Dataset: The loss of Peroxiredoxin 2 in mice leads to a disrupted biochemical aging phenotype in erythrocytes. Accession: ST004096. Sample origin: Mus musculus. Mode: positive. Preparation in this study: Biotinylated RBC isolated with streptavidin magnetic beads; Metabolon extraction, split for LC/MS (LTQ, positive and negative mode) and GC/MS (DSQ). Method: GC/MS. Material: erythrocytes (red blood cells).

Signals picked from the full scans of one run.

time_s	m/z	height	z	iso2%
372	77.0	1.5e6	-	-
372	132.1	1.4e6	-	-
372	294.8	1.2e6	-	-
372	71.1	1.2e6	-	-
372	221.2	1.1e6	-	-
372	137.0	1.1e6	1	14
372	117.0	1.1e6	-	-
372	103.0	1.0e6	-	-
372	190.1	1.0e6	-	-
372	121.0	9.0e5	-	-
372	151.1	8.6e5	1	22
372	105.0	8.1e5	-	-
372	165.0	6.9e5	-	-
372	177.1	5.9e5	-	-
372	146.0	5.9e5	-	-
372	183.0	5.2e5	1	26
372	120.1	5.1e5	-	-
372	167.0	5.1e5	1	7
372	57.1	5.0e5	-	-
372	70.1	4.6e5	-	-
372	123.0	3.9e5	-	-
372	90.0	3.9e5	-	-
372	130.3	3.7e5	-	-
372	89.0	3.6e5	-	-
372	114.3	3.6e5	-	-
372	158.2	3.6e5	-	-
373	127.1	9.7e5	-	-
373	69.0	4.9e5	-	-
374	170.2	5.3e5	1	7
385	316.2	4.1e5	1	6
385	73.0	2.7e6	1	-
386	142.1	3.0e6	1	5
386	72.2	5.5e5	-	-
387	112.1	2.0e6	1	-
387	224.2	7.6e5	1	3
387	56.1	7.0e5	-	-
387	98.1	5.8e5	1	-
387	69.1	4.2e5	-	-
387	96.1	3.8e5	-	-
388	98.1	5.7e5	1	-
